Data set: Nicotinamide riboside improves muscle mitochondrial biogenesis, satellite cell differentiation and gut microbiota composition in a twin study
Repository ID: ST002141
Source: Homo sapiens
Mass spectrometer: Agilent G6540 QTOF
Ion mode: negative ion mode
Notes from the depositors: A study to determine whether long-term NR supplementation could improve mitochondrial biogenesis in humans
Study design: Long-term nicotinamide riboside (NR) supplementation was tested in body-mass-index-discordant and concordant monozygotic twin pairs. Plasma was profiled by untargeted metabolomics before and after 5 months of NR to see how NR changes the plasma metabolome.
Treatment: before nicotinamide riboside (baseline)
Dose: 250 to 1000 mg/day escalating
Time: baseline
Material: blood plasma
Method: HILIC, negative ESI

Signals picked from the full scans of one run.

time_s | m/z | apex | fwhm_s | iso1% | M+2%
183 | 283.001 | 9.3e2 | 11 | - | -
183 | 298.997 | 9.1e2 | 6 | - | -
183 | 535.000 | 9.1e2 | 17 | - | -
183 | 659.003 | 8.7e2 | 20 | - | -
183 | 423.000 | 8.4e2 | 9 | - | -
184 | 486.996 | 1.1e3 | 12 | - | -
184 | 226.995 | 1.1e3 | 7 | - | -
184 | 384.992 | 9.5e2 | 9 | - | -
184 | 480.995 | 9.3e2 | 9 | - | -
184 | 466.996 | 9.1e2 | 16 | - | -
184 | 442.994 | 8.9e2 | 9 | - | -
184 | 518.996 | 8.7e2 | 14 | - | -
184 | 484.995 | 8.6e2 | 5 | - | -
184 | 729.003 | 8.6e2 | 12 | - | -
184 | 420.999 | 8.5e2 | 7 | - | -
184 | 528.998 | 8.2e2 | 17 | - | -
184 | 248.961 | 1.1e3 | 19 | - | -
184 | 502.997 | 1.0e3 | 15 | - | -
184 | 256.985 | 1.0e3 | 13 | - | -
184 | 588.996 | 9.8e2 | 37 | - | -
184 | 424.994 | 8.6e2 | 9 | - | -
184 | 238.995 | 8.2e2 | 6 | - | -
184 | 545.002 | 8.2e2 | 7 | - | -
185 | 324.993 | 1.1e3 | 3 | - | -
185 | 488.997 | 1.1e3 | 10 | - | -
185 | 514.998 | 9.4e2 | 18 | - | -
185 | 478.994 | 8.9e2 | 37 | - | -
185 | 372.998 | 8.9e2 | 13 | - | -
185 | 456.992 | 8.5e2 | 10 | - | -
185 | 691.001 | 8.3e2 | 16 | - | -
185 | 746.999 | 8.1e2 | 20 | - | -
186 | 564.995 | 1.2e3 | 8 | - | -
186 | 406.995 | 1.1e3 | 17 | - | -
186 | 620.997 | 1.1e3 | 8 | - | -
186 | 392.986 | 1.1e3 | 7 | - | -
186 | 522.998 | 1.0e3 | 8 | - | -
186 | 677.007 | 9.5e2 | 6 | - | -
186 | 404.998 | 9.1e2 | 7 | - | -
186 | 346.993 | 8.7e2 | 8 | - | -
186 | 414.993 | 8.7e2 | 7 | - | -
186 | 342.993 | 8.5e2 | 7 | - | -
186 | 356.996 | 1.2e3 | 7 | - | -
186 | 526.995 | 1.1e3 | 4 | - | -
186 | 440.999 | 1.0e3 | 6 | - | -
186 | 374.990 | 1.0e3 | 9 | - | -
186 | 412.989 | 8.5e2 | 8 | - | -
187 | 576.997 | 1.0e3 | 40 | - | -
187 | 563.001 | 9.3e2 | 6 | - | -
187 | 695.010 | 8.4e2 | 7 | - | -
187 | 259.001 | 8.4e2 | 4 | - | -
187 | 622.999 | 8.3e2 | 26 | - | -
187 | 723.002 | 8.2e2 | 7 | - | -
188 | 426.990 | 1.0e3 | 30 | - | -
188 | 316.990 | 9.5e2 | 25 | - | -
188 | 432.994 | 9.3e2 | 10 | - | -
188 | 571.003 | 8.7e2 | 6 | - | -
188 | 467.002 | 8.5e2 | 6 | - | -
188 | 556.996 | 8.6e2 | 10 | - | -
189 | 567.001 | 8.1e2 | 6 | - | -
191 | 1138.494 | 1.2e3 | 5 | 50 | 65
191 | 1136.493 | 1.2e3 | 4 | - | -
191 | 1306.417 | 9.9e2 | 4 | 69 | -
191 | 1390.382 | 9.0e2 | 4 | - | -
191 | 1220.459 | 8.2e2 | 5 | 78 | -
192 | 466.804 | 1.2e3 | 5 | - | -
195 | 120.928 | 1.2e3 | 3 | - | -
195 | 468.999 | 8.9e2 | 2 | - | -
195 | 326.990 | 1.2e3 | 4 | - | -
195 | 300.992 | 9.9e2 | 7 | - | -
195 | 522.997 | 9.4e2 | 7 | - | -
196 | 1008.076 | 1.2e3 | 3 | - | -
196 | 392.987 | 1.1e3 | 3 | - | -
196 | 414.991 | 8.3e2 | 5 | - | -
196 | 573.002 | 8.3e2 | 6 | - | -
197 | 112.896 | 1.2e3 | 14 | - | -
197 | 706.354 | 8.8e2 | 18 | - | -
200 | 408.627 | 8.2e2 | 8 | - | -
201 | 482.559 | 1.0e3 | 18 | - | -
202 | 162.839 | 9.5e2 | 16 | - | -
202 | 434.997 | 8.4e2 | 3 | - | -
202 | 428.998 | 8.2e2 | 7 | - | -
202 | 332.996 | 1.3e3 | 9 | - | -
202 | 160.842 | 1.1e3 | 15 | - | -
202 | 704.356 | 1.0e3 | 11 | - | -
202 | 558.998 | 9.4e2 | 4 | - | -
202 | 957.974 | 9.4e2 | 4 | - | -
202 | 563.006 | 9.2e2 | 6 | - | -
202 | 554.494 | 8.5e2 | 17 | - | -
202 | 594.993 | 8.4e2 | 6 | - | -
203 | 513.000 | 1.2e3 | 4 | - | -
203 | 470.996 | 1.1e3 | 10 | - | -
203 | 476.997 | 1.1e3 | 9 | - | -
203 | 380.999 | 1.1e3 | 9 | - | -
203 | 260.762 | 1.0e3 | 6 | - | -
203 | 420.996 | 9.7e2 | 3 | - | -
203 | 1008.072 | 9.7e2 | 9 | - | -
203 | 488.991 | 9.6e2 | 5 | 44 | -
203 | 575.005 | 9.5e2 | 9 | - | -
203 | 316.986 | 9.1e2 | 5 | - | -
203 | 312.993 | 9.0e2 | 6 | - | -
203 | 611.001 | 9.0e2 | 7 | - | -
203 | 813.006 | 8.9e2 | 24 | - | -
203 | 731.000 | 8.9e2 | 15 | - | -
203 | 537.000 | 8.8e2 | 4 | - | -
203 | 545.002 | 1.2e3 | 12 | - | -
203 | 362.994 | 1.2e3 | 6 | - | -
203 | 284.997 | 1.1e3 | 9 | - | -
203 | 576.999 | 9.4e2 | 5 | - | -
203 | 426.991 | 9.4e2 | 16 | - | -
203 | 565.006 | 9.3e2 | 5 | - | -
203 | 648.995 | 9.2e2 | 4 | - | -
203 | 528.999 | 9.1e2 | 11 | - | -
203 | 787.010 | 8.7e2 | 8 | - | -
203 | 877.011 | 8.7e2 | 4 | - | -
203 | 460.999 | 8.7e2 | 6 | - | -
203 | 352.997 | 8.5e2 | 9 | - | -
203 | 660.998 | 8.4e2 | 20 | - | -
204 | 367.001 | 1.3e3 | 5 | - | -
204 | 510.997 | 1.2e3 | 31 | - | -
204 | 524.996 | 1.1e3 | 10 | - | -
204 | 318.986 | 1.1e3 | 8 | - | -
204 | 727.007 | 1.1e3 | 9 | - | -
204 | 553.002 | 1.1e3 | 4 | - | -
204 | 455.001 | 1.1e3 | 10 | - | -
204 | 480.562 | 1.0e3 | 18 | - | -
204 | 550.998 | 1.0e3 | 34 | - | -
204 | 590.998 | 1.0e3 | 25 | - | -
204 | 484.557 | 1.0e3 | 14 | - | -
204 | 487.006 | 1.0e3 | 5 | - | -
204 | 492.999 | 9.7e2 | 12 | - | -
204 | 431.004 | 8.9e2 | 5 | - | -
204 | 632.423 | 8.9e2 | 9 | - | -
204 | 651.008 | 8.8e2 | 11 | - | -
204 | 693.005 | 8.6e2 | 10 | - | -
204 | 807.009 | 8.6e2 | 20 | - | -
204 | 570.988 | 8.5e2 | 6 | - | -
204 | 336.693 | 8.2e2 | 6 | - | -
205 | 450.997 | 1.3e3 | 12 | - | -
205 | 465.000 | 1.2e3 | 9 | - | -
205 | 324.994 | 1.2e3 | 13 | - | -
205 | 498.995 | 1.2e3 | 19 | - | -
205 | 356.995 | 1.1e3 | 7 | - | -
205 | 418.993 | 1.1e3 | 13 | - | -
205 | 681.001 | 1.1e3 | 29 | - | -
205 | 344.992 | 1.1e3 | 10 | - | -
205 | 304.991 | 1.1e3 | 10 | - | -
205 | 306.996 | 1.1e3 | 24 | - | -
205 | 256.767 | 1.1e3 | 13 | - | -
205 | 606.997 | 1.0e3 | 10 | - | -
205 | 531.000 | 1.0e3 | 26 | - | -
205 | 444.992 | 1.0e3 | 10 | - | -
205 | 516.999 | 1.0e3 | 6 | - | -
205 | 486.998 | 1.0e3 | 7 | - | -
205 | 679.000 | 1.0e3 | 13 | - | -
205 | 546.995 | 9.7e2 | 6 | - | -
205 | 240.990 | 9.6e2 | 6 | - | -
205 | 388.994 | 9.6e2 | 4 | - | -
205 | 645.003 | 9.4e2 | 6 | - | -
205 | 442.991 | 9.1e2 | 6 | - | -
205 | 650.996 | 9.1e2 | 5 | - | -
205 | 671.001 | 9.1e2 | 30 | - | -
205 | 256.989 | 9.0e2 | 6 | - | -
205 | 627.003 | 9.0e2 | 9 | - | -
205 | 292.990 | 8.9e2 | 10 | - | -
205 | 887.003 | 8.8e2 | 7 | - | -
205 | 705.010 | 8.7e2 | 6 | - | -
205 | 1000.082 | 8.5e2 | 9 | - | -
205 | 729.005 | 8.5e2 | 10 | - | -
205 | 708.997 | 8.4e2 | 6 | - | -
205 | 365.000 | 8.3e2 | 5 | - | -
205 | 634.995 | 8.2e2 | 9 | - | -
205 | 384.994 | 1.3e3 | 21 | - | -
205 | 400.993 | 1.3e3 | 10 | - | -
205 | 549.001 | 1.2e3 | 7 | - | -
205 | 370.997 | 1.2e3 | 13 | - | -
205 | 755.003 | 1.0e3 | 15 | - | -
205 | 446.994 | 1.0e3 | 15 | - | -
205 | 751.009 | 9.9e2 | 7 | - | -
205 | 631.007 | 9.6e2 | 6 | - | -
205 | 307.002 | 9.4e2 | 10 | - | -
205 | 857.013 | 9.3e2 | 4 | - | -
205 | 739.004 | 9.2e2 | 9 | - | -
205 | 733.004 | 9.0e2 | 18 | - | -
205 | 593.003 | 9.0e2 | 11 | - | -
205 | 713.010 | 9.0e2 | 10 | - | -
205 | 262.993 | 8.6e2 | 26 | - | -
205 | 278.991 | 8.4e2 | 6 | - | -
205 | 780.289 | 8.4e2 | 7 | - | -
206 | 432.996 | 1.2e3 | 12 | - | -
206 | 386.992 | 1.2e3 | 39 | - | -
206 | 564.998 | 1.1e3 | 47 | - | -
206 | 527.000 | 1.1e3 | 13 | - | -
206 | 316.999 | 1.1e3 | 3 | - | -
206 | 436.990 | 1.1e3 | 6 | - | -
206 | 616.995 | 1.1e3 | 6 | - | -
206 | 474.994 | 1.0e3 | 32 | - | -
206 | 274.995 | 1.0e3 | 12 | - | -
206 | 635.002 | 1.0e3 | 5 | - | -
206 | 669.002 | 1.0e3 | 12 | - | -
206 | 614.996 | 1.0e3 | 10 | - | -
